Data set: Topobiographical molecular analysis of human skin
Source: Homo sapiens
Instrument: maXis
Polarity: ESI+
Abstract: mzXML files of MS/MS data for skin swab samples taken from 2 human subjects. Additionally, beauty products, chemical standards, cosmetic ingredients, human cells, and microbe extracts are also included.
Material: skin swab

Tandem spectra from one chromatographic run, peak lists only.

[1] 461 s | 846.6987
109.103 Th / 175
116.119 Th / 275
117.090 Th / 316
138.089 Th / 200
173.153 Th / 999
199.169 Th / 250
214.141 Th / 183
227.201 Th / 183
231.194 Th / 250
232.207 Th / 200
246.175 Th / 200
339.287 Th / 525
373.258 Th / 483
419.243 Th / 716
420.253 Th / 183
435.215 Th / 217
447.364 Th / 225
534.334 Th / 191
580.331 Th / 175
671.421 Th / 175
808.000 Th / 308
829.615 Th / 208
830.624 Th / 217
832.114 Th / 233
841.541 Th / 175
843.556 Th / 175
844.540 Th / 175
845.022 Th / 191

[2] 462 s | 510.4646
133.086 Th / 119
134.089 Th / 49
173.093 Th / 35
175.036 Th / 30
177.112 Th / 113
187.109 Th / 30
191.107 Th / 80
195.120 Th / 34
205.121 Th / 114
206.128 Th / 50
211.240 Th / 34
221.135 Th / 59
239.145 Th / 38
265.162 Th / 50
280.227 Th / 33
283.175 Th / 406
299.293 Th / 101
300.297 Th / 38
327.207 Th / 48
405.354 Th / 31
467.793 Th / 41
493.408 Th / 999
494.412 Th / 280
495.415 Th / 85
503.826 Th / 39

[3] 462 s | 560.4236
102.067 Th / 50
133.085 Th / 163
144.079 Th / 41
177.112 Th / 49
221.137 Th / 59
225.254 Th / 33
239.148 Th / 36
295.696 Th / 43
333.185 Th / 33
375.197 Th / 31
377.209 Th / 32
428.265 Th / 40
436.779 Th / 53
439.258 Th / 41
548.901 Th / 378
549.404 Th / 190
549.905 Th / 186
550.410 Th / 39
551.378 Th / 159
551.876 Th / 83
552.385 Th / 58
557.414 Th / 999
557.914 Th / 860
558.418 Th / 311
558.922 Th / 191

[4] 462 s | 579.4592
117.096 Th / 314
133.085 Th / 488
155.104 Th / 232
177.111 Th / 337
199.101 Th / 232
219.086 Th / 256
229.149 Th / 279
243.127 Th / 337
257.230 Th / 279
275.155 Th / 267
295.695 Th / 279
341.790 Th / 290
344.261 Th / 279
385.808 Th / 465
399.330 Th / 256
441.217 Th / 290
458.803 Th / 360
459.298 Th / 290
471.365 Th / 256
551.315 Th / 244
558.424 Th / 244
569.396 Th / 244
570.913 Th / 999
571.416 Th / 488
572.417 Th / 279
573.888 Th / 325
576.344 Th / 256
577.064 Th / 256

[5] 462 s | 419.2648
107.070 Th / 46
133.085 Th / 83
135.118 Th / 53
177.111 Th / 115
178.114 Th / 48
193.125 Th / 44
195.123 Th / 474
239.154 Th / 55
251.043 Th / 44
275.274 Th / 85
299.295 Th / 87
317.303 Th / 48
329.310 Th / 46
337.105 Th / 46
338.853 Th / 48
339.288 Th / 665
340.288 Th / 237
341.293 Th / 39
353.803 Th / 51
365.286 Th / 48
377.342 Th / 55
384.750 Th / 53
385.306 Th / 44
391.829 Th / 44
405.060 Th / 53
405.359 Th / 999
406.364 Th / 62
417.195 Th / 71

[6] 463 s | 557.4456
111.074 Th / 93
131.071 Th / 79
133.086 Th / 467
157.041 Th / 79
175.094 Th / 82
177.110 Th / 117
213.112 Th / 100
224.066 Th / 113
225.259 Th / 86
261.147 Th / 100
299.064 Th / 110
357.064 Th / 89
357.332 Th / 113
372.103 Th / 189
428.263 Th / 148
526.299 Th / 82
526.892 Th / 89
529.877 Th / 86
548.901 Th / 999
549.404 Th / 831
549.902 Th / 223
550.038 Th / 96
551.381 Th / 326
551.881 Th / 155
552.387 Th / 165
552.445 Th / 89
555.023 Th / 89
555.290 Th / 82

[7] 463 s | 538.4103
131.069 Th / 61
133.086 Th / 213
134.090 Th / 39
177.112 Th / 82
181.002 Th / 43
221.139 Th / 68
289.164 Th / 41
295.684 Th / 45
313.307 Th / 58
333.190 Th / 36
414.766 Th / 53
417.247 Th / 42
463.401 Th / 36
471.200 Th / 42
483.360 Th / 37
518.878 Th / 63
526.887 Th / 515
527.390 Th / 510
527.889 Th / 163
528.395 Th / 127
529.363 Th / 189
529.865 Th / 197
530.365 Th / 106
530.870 Th / 45
535.402 Th / 999
535.902 Th / 796
536.403 Th / 453
536.902 Th / 114

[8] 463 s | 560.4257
97.067 Th / 222
102.064 Th / 167
133.086 Th / 423
144.078 Th / 173
177.106 Th / 271
221.137 Th / 153
243.146 Th / 173
305.220 Th / 160
313.282 Th / 326
317.701 Th / 160
327.753 Th / 160
365.221 Th / 160
399.325 Th / 153
408.324 Th / 160
439.256 Th / 187
483.367 Th / 173
512.304 Th / 167
526.842 Th / 153
544.358 Th / 153
548.900 Th / 791
549.397 Th / 479
549.899 Th / 194
551.883 Th / 243
552.373 Th / 180
557.414 Th / 812
557.913 Th / 999
558.418 Th / 555
558.908 Th / 333

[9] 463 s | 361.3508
97.099 Th / 74
105.033 Th / 427
106.032 Th / 59
133.085 Th / 282
141.922 Th / 82
151.097 Th / 255
163.075 Th / 999
164.078 Th / 286
202.082 Th / 82
267.278 Th / 78
339.244 Th / 98
341.276 Th / 78
341.309 Th / 78
349.374 Th / 74

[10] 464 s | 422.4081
107.073 Th / 48
111.116 Th / 32
133.086 Th / 151
177.110 Th / 103
195.123 Th / 571
196.126 Th / 103
211.242 Th / 49
299.293 Th / 75
317.306 Th / 32
340.292 Th / 52
381.206 Th / 43
382.208 Th / 31
405.357 Th / 999
406.360 Th / 329
407.357 Th / 62

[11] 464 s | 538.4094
105.071 Th / 102
133.088 Th / 179
141.110 Th / 226
238.180 Th / 98
243.158 Th / 120
254.139 Th / 102
276.076 Th / 111
285.295 Th / 111
317.703 Th / 115
357.349 Th / 98
404.707 Th / 115
407.825 Th / 102
408.323 Th / 102
417.246 Th / 102
417.746 Th / 111
441.331 Th / 107
512.885 Th / 107
526.887 Th / 286
527.388 Th / 324
527.887 Th / 278
529.370 Th / 107
529.868 Th / 295
533.374 Th / 166
534.908 Th / 124
535.398 Th / 482
535.900 Th / 999
536.398 Th / 282
536.907 Th / 149

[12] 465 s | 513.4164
111.118 Th / 41
124.080 Th / 58
133.086 Th / 104
159.045 Th / 41
177.091 Th / 84
177.107 Th / 48
206.203 Th / 41
216.118 Th / 41
221.134 Th / 63
227.130 Th / 68
230.152 Th / 44
231.145 Th / 41
254.144 Th / 44
261.187 Th / 48
371.256 Th / 43
392.748 Th / 79
395.224 Th / 43
471.336 Th / 51
475.309 Th / 51
480.333 Th / 43
482.864 Th / 51
504.875 Th / 999
505.378 Th / 518
505.876 Th / 198
506.380 Th / 56
507.353 Th / 281
507.850 Th / 123
511.354 Th / 60

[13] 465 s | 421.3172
133.101 Th / 247
143.071 Th / 299
151.106 Th / 299
152.070 Th / 273
178.124 Th / 247
195.126 Th / 363
251.044 Th / 662
279.097 Th / 285
281.257 Th / 247
299.298 Th / 273
327.296 Th / 337
336.182 Th / 260
339.287 Th / 376
340.293 Th / 234
341.239 Th / 247
354.193 Th / 376
363.274 Th / 299
377.328 Th / 234
381.203 Th / 740
381.299 Th / 234
401.223 Th / 285
403.077 Th / 260
405.362 Th / 999
406.359 Th / 312
419.301 Th / 247
419.409 Th / 273

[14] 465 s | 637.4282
109.103 Th / 306
112.086 Th / 322
117.068 Th / 306
141.115 Th / 451
196.093 Th / 338
209.088 Th / 403
209.223 Th / 322
287.186 Th / 370
293.170 Th / 338
307.182 Th / 338
330.184 Th / 370
352.320 Th / 322
353.246 Th / 354
357.353 Th / 370
382.355 Th / 370
386.206 Th / 354
424.227 Th / 322
445.293 Th / 435
450.110 Th / 370
451.803 Th / 338
453.338 Th / 338
471.395 Th / 322
502.822 Th / 338
507.415 Th / 354
551.473 Th / 338
619.478 Th / 660
620.135 Th / 338
635.427 Th / 999

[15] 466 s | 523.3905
117.092 Th / 140
133.085 Th / 147
149.024 Th / 173
177.111 Th / 266
197.149 Th / 147
205.107 Th / 180
209.122 Th / 160
211.092 Th / 266
221.130 Th / 147
233.114 Th / 153
243.167 Th / 140
281.257 Th / 140
293.221 Th / 140
309.274 Th / 999
310.283 Th / 253
349.177 Th / 147
383.315 Th / 266
448.547 Th / 166
479.382 Th / 147
481.306 Th / 153
486.269 Th / 160
492.382 Th / 173
503.402 Th / 153
504.326 Th / 173
519.688 Th / 147
521.212 Th / 772
521.343 Th / 533
521.621 Th / 147

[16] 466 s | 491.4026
133.088 Th / 85
177.110 Th / 82
199.125 Th / 41
232.124 Th / 42
274.180 Th / 36
276.153 Th / 43
289.163 Th / 36
309.191 Th / 38
313.313 Th / 35
319.766 Th / 37
333.190 Th / 40
353.223 Th / 32
357.336 Th / 37
362.224 Th / 59
362.723 Th / 44
370.737 Th / 38
371.236 Th / 49
373.713 Th / 41
476.303 Th / 32
482.862 Th / 999
483.364 Th / 376
483.863 Th / 117
484.173 Th / 36
484.367 Th / 96
485.338 Th / 293
485.841 Th / 172
486.339 Th / 97
488.325 Th / 31

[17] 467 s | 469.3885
133.086 Th / 95
177.111 Th / 54
221.139 Th / 57
254.144 Th / 53
265.164 Th / 33
298.168 Th / 33
313.309 Th / 43
340.211 Th / 83
340.715 Th / 41
348.721 Th / 87
349.222 Th / 56
351.202 Th / 68
357.335 Th / 36
427.316 Th / 44
452.333 Th / 36
460.848 Th / 999
461.349 Th / 552
461.849 Th / 121
462.346 Th / 53
463.326 Th / 478
463.827 Th / 236
463.930 Th / 30
464.328 Th / 59

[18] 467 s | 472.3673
133.087 Th / 96
141.162 Th / 64
177.110 Th / 93
232.128 Th / 90
254.139 Th / 74
298.170 Th / 109
313.309 Th / 101
322.746 Th / 66
340.209 Th / 129
340.708 Th / 72
342.196 Th / 62
348.721 Th / 129
349.221 Th / 98
349.730 Th / 62
351.202 Th / 128
351.701 Th / 161
377.213 Th / 66
452.329 Th / 90
460.848 Th / 556
461.349 Th / 577
461.851 Th / 165
462.358 Th / 110
463.325 Th / 999
463.827 Th / 892
464.326 Th / 179
464.830 Th / 105
469.361 Th / 201
469.865 Th / 238

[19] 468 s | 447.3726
102.072 Th / 53
133.087 Th / 117
177.113 Th / 57
232.130 Th / 135
254.145 Th / 82
313.312 Th / 57
318.256 Th / 50
319.196 Th / 73
320.178 Th / 53
326.713 Th / 84
329.188 Th / 190
329.688 Th / 59
344.252 Th / 69
357.339 Th / 69
365.137 Th / 64
383.207 Th / 50
385.800 Th / 82
388.789 Th / 48
430.323 Th / 108
430.826 Th / 153
438.835 Th / 999
439.336 Th / 594
439.834 Th / 226
440.336 Th / 75
441.311 Th / 928
441.813 Th / 546
442.312 Th / 68
445.362 Th / 140

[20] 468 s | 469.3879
102.072 Th / 96
133.080 Th / 92
188.102 Th / 100
210.122 Th / 100
217.136 Th / 92
218.107 Th / 96
239.145 Th / 92
254.150 Th / 104
302.226 Th / 87
340.210 Th / 87
340.681 Th / 100
340.718 Th / 108
341.195 Th / 92
341.783 Th / 104
348.721 Th / 87
351.201 Th / 92
357.342 Th / 92
434.154 Th / 104
439.335 Th / 104
452.344 Th / 142
452.843 Th / 96
460.847 Th / 999
461.351 Th / 495
461.852 Th / 241
463.324 Th / 437
463.820 Th / 104
464.333 Th / 96
467.363 Th / 129

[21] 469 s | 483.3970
107.086 Th / 167
112.089 Th / 194
125.094 Th / 403
141.109 Th / 243
171.101 Th / 257
189.110 Th / 999
195.124 Th / 701
204.085 Th / 160
225.133 Th / 153
227.128 Th / 403
228.130 Th / 222
239.145 Th / 153
241.061 Th / 167
242.099 Th / 174
275.079 Th / 180
279.183 Th / 187
383.318 Th / 229
384.322 Th / 180
405.357 Th / 264
406.360 Th / 153
427.350 Th / 222
435.359 Th / 444
435.406 Th / 167
436.373 Th / 236
445.359 Th / 229
445.801 Th / 167
480.384 Th / 319
481.368 Th / 590

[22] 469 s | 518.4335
95.081 Th / 52
97.098 Th / 52
98.126 Th / 59
105.033 Th / 111
106.106 Th / 59
107.085 Th / 54
123.045 Th / 52
125.095 Th / 78
171.102 Th / 80
177.093 Th / 92
187.095 Th / 120
227.128 Th / 822
228.128 Th / 82
243.121 Th / 99
245.140 Th / 502
246.140 Th / 104
283.174 Th / 78
313.273 Th / 559
314.280 Th / 71
326.307 Th / 113
377.197 Th / 64
383.347 Th / 57
481.348 Th / 80
482.357 Th / 148
483.368 Th / 999
484.369 Th / 525
485.373 Th / 92
503.353 Th / 73

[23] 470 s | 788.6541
117.092 Th / 106
133.083 Th / 217
137.056 Th / 106
145.099 Th / 101
172.113 Th / 111
177.115 Th / 174
214.179 Th / 92
272.208 Th / 106
283.180 Th / 97
293.146 Th / 106
317.225 Th / 97
327.194 Th / 116
357.334 Th / 121
371.245 Th / 106
394.314 Th / 101
485.237 Th / 116
691.487 Th / 179
692.492 Th / 140
727.555 Th / 97
754.530 Th / 97
769.066 Th / 97
771.583 Th / 999
772.589 Th / 454
773.581 Th / 270
779.610 Th / 125
783.388 Th / 101
785.678 Th / 101
785.979 Th / 116

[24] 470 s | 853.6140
126.065 Th / 306
140.075 Th / 370
162.986 Th / 403
171.998 Th / 354
173.116 Th / 387
177.091 Th / 322
189.041 Th / 370
205.118 Th / 258
239.120 Th / 306
275.059 Th / 322
308.221 Th / 322
338.336 Th / 419
373.266 Th / 322
384.313 Th / 338
465.350 Th / 322
495.196 Th / 306
495.231 Th / 370
497.278 Th / 322
610.950 Th / 306
620.927 Th / 306
658.221 Th / 306
772.554 Th / 435
793.553 Th / 322
808.048 Th / 306
836.030 Th / 403
838.590 Th / 306
850.635 Th / 467
851.572 Th / 999

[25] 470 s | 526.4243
95.093 Th / 65
97.073 Th / 65
115.076 Th / 65
127.078 Th / 67
133.088 Th / 132
177.113 Th / 112
227.128 Th / 97
243.144 Th / 67
245.134 Th / 127
339.292 Th / 162
384.232 Th / 72
392.756 Th / 84
393.248 Th / 104
449.379 Th / 67
474.309 Th / 67
481.245 Th / 87
485.251 Th / 70
507.430 Th / 154
509.387 Th / 97
517.882 Th / 798
518.384 Th / 450
518.880 Th / 154
520.361 Th / 306
520.860 Th / 157
523.361 Th / 999
524.237 Th / 67
524.362 Th / 438
524.427 Th / 139

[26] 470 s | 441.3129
95.087 Th / 98
107.068 Th / 87
133.086 Th / 271
137.115 Th / 76
143.070 Th / 119
148.081 Th / 72
149.130 Th / 72
151.097 Th / 601
152.101 Th / 116
156.185 Th / 76
205.197 Th / 72
221.180 Th / 72
240.169 Th / 80
265.250 Th / 72
283.247 Th / 94
325.278 Th / 72
347.229 Th / 76
347.311 Th / 80
347.737 Th / 83
361.328 Th / 999
362.334 Th / 170
363.335 Th / 141
405.362 Th / 76
416.215 Th / 72
421.321 Th / 87
422.371 Th / 83
423.356 Th / 109
425.374 Th / 130

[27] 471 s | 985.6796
134.068 Th / 73
142.935 Th / 77
145.106 Th / 73
177.057 Th / 61
244.049 Th / 67
283.117 Th / 64
283.260 Th / 64
317.136 Th / 67
322.312 Th / 61
335.221 Th / 67
361.333 Th / 64
383.314 Th / 214
405.303 Th / 121
459.314 Th / 64
468.361 Th / 70
471.313 Th / 61
485.252 Th / 999
486.254 Th / 310
487.246 Th / 115
488.266 Th / 77
495.121 Th / 64
501.249 Th / 61
524.359 Th / 83
544.441 Th / 67
573.331 Th / 67
649.492 Th / 86
794.105 Th / 73
983.607 Th / 93

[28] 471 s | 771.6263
111.080 Th / 187
117.089 Th / 300
129.067 Th / 244
131.090 Th / 244
133.088 Th / 739
134.086 Th / 333
161.119 Th / 276
169.195 Th / 398
177.111 Th / 861
221.137 Th / 999
223.256 Th / 235
225.261 Th / 325
254.155 Th / 195
265.163 Th / 642
265.869 Th / 260
309.186 Th / 780
313.310 Th / 666
314.309 Th / 520
319.172 Th / 195
353.216 Th / 390
357.334 Th / 349
358.349 Th / 211
361.334 Th / 650
397.243 Th / 406
503.299 Th / 341
547.332 Th / 512
548.335 Th / 252
550.340 Th / 252

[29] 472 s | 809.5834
157.123 Th / 392
231.163 Th / 431
233.111 Th / 451
251.049 Th / 470
318.203 Th / 411
335.133 Th / 372
338.339 Th / 255
365.138 Th / 490
419.393 Th / 431
453.330 Th / 372
485.252 Th / 999
486.256 Th / 372
495.363 Th / 627
496.281 Th / 372
574.440 Th / 411
632.454 Th / 411
647.290 Th / 431
746.062 Th / 431
749.532 Th / 333
750.553 Th / 353
751.525 Th / 411
791.552 Th / 372
796.599 Th / 255
797.616 Th / 294
806.540 Th / 372
807.509 Th / 372

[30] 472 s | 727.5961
115.078 Th / 222
131.069 Th / 212
133.084 Th / 686
141.157 Th / 232
161.123 Th / 222
177.113 Th / 636
221.143 Th / 484
239.145 Th / 222
265.169 Th / 252
269.282 Th / 333
270.280 Th / 282
283.170 Th / 353
309.190 Th / 252
313.310 Th / 999
315.181 Th / 303
337.100 Th / 262
353.215 Th / 434
357.332 Th / 454
359.352 Th / 272
397.245 Th / 434
415.182 Th / 252
415.257 Th / 262
503.315 Th / 444
639.418 Th / 232
639.514 Th / 252
684.606 Th / 222
723.446 Th / 222
724.505 Th / 222

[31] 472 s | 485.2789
133.086 Th / 543
141.110 Th / 500
142.113 Th / 500
142.941 Th / 608
166.089 Th / 543
177.111 Th / 716
203.081 Th / 434
220.126 Th / 434
221.136 Th / 456
222.142 Th / 434
232.125 Th / 456
237.166 Th / 434
254.146 Th / 521
274.170 Th / 456
276.168 Th / 521
309.192 Th / 565
340.204 Th / 999
351.199 Th / 869
352.200 Th / 478
353.220 Th / 630
363.358 Th / 478
394.229 Th / 543
407.400 Th / 543
465.285 Th / 738
474.851 Th / 478
476.338 Th / 456
482.347 Th / 847
483.366 Th / 521

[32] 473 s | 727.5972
117.090 Th / 219
133.086 Th / 999
141.160 Th / 129
155.131 Th / 149
155.179 Th / 159
161.119 Th / 179
177.111 Th / 820
177.139 Th / 134
221.137 Th / 552
309.196 Th / 457
313.311 Th / 537
314.311 Th / 214
353.224 Th / 238
357.336 Th / 646
358.343 Th / 169
371.268 Th / 154
397.247 Th / 174
399.249 Th / 169
401.364 Th / 174
429.271 Th / 139
456.807 Th / 149
463.394 Th / 134
464.407 Th / 159
483.368 Th / 144
503.298 Th / 278
507.434 Th / 224
647.477 Th / 189
711.467 Th / 144

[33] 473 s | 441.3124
95.047 Th / 83
97.102 Th / 91
111.076 Th / 103
127.112 Th / 95
133.085 Th / 230
137.132 Th / 63
141.108 Th / 91
141.164 Th / 178
151.096 Th / 642
152.096 Th / 159
157.103 Th / 75
161.131 Th / 107
199.150 Th / 83
203.177 Th / 91
229.193 Th / 99
233.147 Th / 83
237.110 Th / 75
243.201 Th / 87
249.112 Th / 91
299.297 Th / 143
333.261 Th / 79
361.331 Th / 999
362.335 Th / 400
393.350 Th / 83
405.333 Th / 63
425.381 Th / 63
439.322 Th / 87
441.318 Th / 488

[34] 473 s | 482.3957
133.084 Th / 234
141.112 Th / 102
188.154 Th / 102
199.125 Th / 112
210.119 Th / 117
228.138 Th / 112
243.149 Th / 200
252.162 Th / 117
287.186 Th / 102
309.188 Th / 112
327.192 Th / 102
348.723 Th / 136
351.198 Th / 190
383.314 Th / 999
384.318 Th / 224
399.280 Th / 156
402.299 Th / 102
463.269 Th / 794
463.402 Th / 151
464.274 Th / 180
465.266 Th / 180
465.339 Th / 107
473.857 Th / 965
474.362 Th / 380
474.864 Th / 292
476.329 Th / 448
476.841 Th / 263
477.329 Th / 171

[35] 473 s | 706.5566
113.059 Th / 286
199.136 Th / 143
225.077 Th / 150
241.082 Th / 170
309.297 Th / 136
365.142 Th / 537
366.139 Th / 197
395.225 Th / 136
409.364 Th / 150
428.291 Th / 163
466.418 Th / 143
485.264 Th / 150
527.239 Th / 150
550.078 Th / 150
554.442 Th / 136
620.140 Th / 156
641.526 Th / 143
685.540 Th / 306
686.551 Th / 163
687.543 Th / 143
702.568 Th / 863
703.129 Th / 150
703.453 Th / 238
703.567 Th / 999
703.756 Th / 156
704.334 Th / 156
704.504 Th / 204
704.574 Th / 286

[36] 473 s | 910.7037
101.098 Th / 196
109.099 Th / 171
133.084 Th / 162
138.094 Th / 222
151.099 Th / 162
173.155 Th / 196
329.158 Th / 196
331.203 Th / 162
351.246 Th / 205
361.332 Th / 205
378.353 Th / 538
387.232 Th / 171
388.232 Th / 179
458.304 Th / 282
458.372 Th / 196
485.256 Th / 290
494.188 Th / 205
500.448 Th / 179
501.236 Th / 179
596.326 Th / 171
899.135 Th / 179
905.703 Th / 171
906.704 Th / 598
907.627 Th / 999
907.690 Th / 376
908.310 Th / 171
908.631 Th / 393
909.155 Th / 213

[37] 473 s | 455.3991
105.067 Th / 44
115.110 Th / 44
121.101 Th / 78
127.112 Th / 48
141.113 Th / 44
143.987 Th / 51
151.096 Th / 277
156.192 Th / 51
173.153 Th / 74
175.015 Th / 48
204.187 Th / 46
211.243 Th / 51
221.124 Th / 44
231.183 Th / 44
233.175 Th / 69
239.232 Th / 53
265.224 Th / 55
277.147 Th / 51
290.229 Th / 60
361.330 Th / 999
362.332 Th / 131
369.267 Th / 46
371.260 Th / 51
378.363 Th / 120
395.197 Th / 60
412.342 Th / 51
439.356 Th / 46
452.357 Th / 55

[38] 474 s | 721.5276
91.052 Th / 621
118.073 Th / 540
163.080 Th / 675
171.175 Th / 513
177.088 Th / 513
199.132 Th / 540
214.132 Th / 567
251.125 Th / 567
267.014 Th / 675
286.149 Th / 567
313.275 Th / 513
323.087 Th / 594
324.167 Th / 540
371.329 Th / 567
393.251 Th / 621
410.153 Th / 567
431.255 Th / 675
440.277 Th / 594
447.970 Th / 702
485.255 Th / 783
641.254 Th / 540
642.503 Th / 540
646.477 Th / 621
671.106 Th / 621
715.030 Th / 540
717.967 Th / 567
719.023 Th / 648
719.526 Th / 999

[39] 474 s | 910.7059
101.058 Th / 45
151.108 Th / 45
175.141 Th / 50
175.165 Th / 45
207.018 Th / 45
231.198 Th / 50
305.164 Th / 45
311.301 Th / 47
325.127 Th / 47
331.163 Th / 47
361.344 Th / 45
378.354 Th / 83
397.374 Th / 45
458.312 Th / 61
463.277 Th / 40
481.855 Th / 45
485.254 Th / 80
487.339 Th / 66
517.316 Th / 47
530.050 Th / 57
595.316 Th / 47
701.448 Th / 45
818.600 Th / 45
827.784 Th / 54
906.495 Th / 52
907.521 Th / 40
907.631 Th / 999
908.634 Th / 578

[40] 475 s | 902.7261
111.083 Th / 319
117.095 Th / 277
139.150 Th / 277
173.151 Th / 999
177.101 Th / 277
227.126 Th / 305
231.198 Th / 458
339.322 Th / 555
361.341 Th / 319
379.205 Th / 291
387.399 Th / 305
435.319 Th / 291
440.186 Th / 277
459.329 Th / 305
485.260 Th / 500
491.419 Th / 319
505.295 Th / 305
520.393 Th / 305
523.293 Th / 291
654.233 Th / 291
656.748 Th / 319
817.344 Th / 291
885.647 Th / 777
886.644 Th / 638
887.654 Th / 513
888.665 Th / 305
898.582 Th / 375
900.601 Th / 333

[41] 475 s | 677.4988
110.100 Th / 307
116.081 Th / 280
175.034 Th / 253
176.077 Th / 280
177.089 Th / 253
188.108 Th / 440
199.131 Th / 293
252.014 Th / 266
258.232 Th / 253
277.214 Th / 400
314.183 Th / 253
334.290 Th / 280
335.221 Th / 280
337.098 Th / 440
337.104 Th / 466
365.139 Th / 999
366.142 Th / 440
384.200 Th / 266
385.235 Th / 293
433.330 Th / 253
437.741 Th / 253
483.357 Th / 426
503.255 Th / 293
669.403 Th / 253
674.510 Th / 280
674.856 Th / 293
675.359 Th / 293
675.486 Th / 480

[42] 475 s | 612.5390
97.101 Th / 63
133.086 Th / 107
177.109 Th / 155
189.121 Th / 41
221.140 Th / 83
222.145 Th / 59
225.263 Th / 53
255.268 Th / 41
265.165 Th / 40
269.287 Th / 69
283.182 Th / 45
309.188 Th / 64
311.294 Th / 66
313.306 Th / 140
314.316 Th / 88
353.222 Th / 68
357.336 Th / 125
358.340 Th / 51
371.226 Th / 132
372.234 Th / 58
387.254 Th / 40
414.382 Th / 46
463.396 Th / 40
551.449 Th / 50
595.477 Th / 999
596.483 Th / 360
597.480 Th / 91
609.461 Th / 53

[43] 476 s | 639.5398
117.090 Th / 167
133.085 Th / 999
135.098 Th / 99
161.118 Th / 130
169.195 Th / 120
177.112 Th / 718
179.127 Th / 102
221.137 Th / 485
222.142 Th / 97
225.260 Th / 97
265.165 Th / 102
269.287 Th / 97
283.178 Th / 104
309.189 Th / 97
311.203 Th / 104
313.309 Th / 381
353.217 Th / 133
357.335 Th / 250
358.337 Th / 130
397.239 Th / 104
415.253 Th / 305
416.254 Th / 201
501.227 Th / 94
551.448 Th / 136
595.478 Th / 222
631.775 Th / 99
633.087 Th / 91
636.442 Th / 115

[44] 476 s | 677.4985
133.085 Th / 226
142.101 Th / 250
151.116 Th / 333
157.118 Th / 297
162.035 Th / 250
184.131 Th / 262
197.088 Th / 285
203.049 Th / 285
205.197 Th / 250
213.115 Th / 226
224.150 Th / 250
224.760 Th / 226
231.142 Th / 238
245.124 Th / 226
252.143 Th / 262
261.105 Th / 238
262.186 Th / 297
287.226 Th / 250
324.182 Th / 238
335.182 Th / 285
338.238 Th / 285
365.134 Th / 999
366.146 Th / 250
373.285 Th / 226
375.224 Th / 285
429.250 Th / 226
630.452 Th / 285
675.498 Th / 297

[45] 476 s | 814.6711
97.100 Th / 306
116.141 Th / 435
212.112 Th / 467
221.133 Th / 322
223.154 Th / 306
234.089 Th / 322
282.081 Th / 306
287.152 Th / 354
337.109 Th / 661
369.829 Th / 322
371.229 Th / 354
374.185 Th / 322
383.195 Th / 306
439.297 Th / 354
441.262 Th / 322
454.355 Th / 306
485.251 Th / 371
489.431 Th / 403
527.357 Th / 354
529.336 Th / 338
578.311 Th / 306
605.483 Th / 419
727.465 Th / 322
744.661 Th / 306
766.619 Th / 306
797.603 Th / 999
798.602 Th / 918
800.549 Th / 306

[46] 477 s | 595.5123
113.133 Th / 81
117.092 Th / 78
127.146 Th / 91
133.086 Th / 999
134.090 Th / 101
153.163 Th / 81
169.192 Th / 128
175.097 Th / 88
177.113 Th / 689
178.115 Th / 131
221.139 Th / 216
225.256 Th / 257
265.164 Th / 279
269.286 Th / 176
309.194 Th / 108
313.310 Th / 307
314.317 Th / 138
315.315 Th / 81
327.201 Th / 75
353.218 Th / 111
357.334 Th / 350
358.332 Th / 96
371.227 Th / 523
372.229 Th / 131
373.236 Th / 103
463.394 Th / 78
507.417 Th / 141
551.448 Th / 108

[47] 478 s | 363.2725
98.016 Th / 363
105.032 Th / 400
121.097 Th / 490
149.023 Th / 654
150.023 Th / 763
163.074 Th / 999
164.078 Th / 618
165.079 Th / 381
167.030 Th / 418
186.054 Th / 454
210.205 Th / 345
223.091 Th / 454
264.131 Th / 381
323.080 Th / 381
329.263 Th / 345

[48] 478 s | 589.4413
107.966 Th / 239
112.084 Th / 228
118.079 Th / 217
124.082 Th / 326
133.083 Th / 369
142.937 Th / 228
146.099 Th / 293
177.110 Th / 424
180.994 Th / 261
183.161 Th / 228
207.132 Th / 239
216.121 Th / 228
299.155 Th / 250
304.178 Th / 272
309.321 Th / 239
397.215 Th / 261
443.077 Th / 261
493.418 Th / 858
494.412 Th / 315
510.433 Th / 999
511.438 Th / 347
524.804 Th / 239
555.383 Th / 358
556.349 Th / 228
573.349 Th / 239
582.910 Th / 228
586.413 Th / 347
586.939 Th / 391

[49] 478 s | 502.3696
195.120 Th / 92
196.123 Th / 35
211.244 Th / 38
299.291 Th / 37
311.290 Th / 31
405.358 Th / 999
406.362 Th / 264
407.362 Th / 48
422.385 Th / 116
423.384 Th / 34
463.259 Th / 32
481.382 Th / 89

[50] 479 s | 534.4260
115.076 Th / 60
133.085 Th / 60
141.117 Th / 65
181.103 Th / 57
185.117 Th / 94
189.000 Th / 68
195.125 Th / 60
248.247 Th / 60
281.297 Th / 77
311.293 Th / 592
312.292 Th / 102
313.269 Th / 91
316.230 Th / 71
365.262 Th / 65
414.878 Th / 71
427.324 Th / 60
490.901 Th / 65
518.447 Th / 88
525.881 Th / 100
526.383 Th / 182
526.891 Th / 80
528.351 Th / 111
531.281 Th / 134
531.416 Th / 999
531.887 Th / 60
532.295 Th / 85
532.414 Th / 416
532.867 Th / 63

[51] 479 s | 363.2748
105.035 Th / 346
149.022 Th / 941
150.026 Th / 461
163.075 Th / 711
164.080 Th / 999
165.080 Th / 480
165.884 Th / 423
185.101 Th / 519
226.954 Th / 365
265.146 Th / 384
341.199 Th / 423
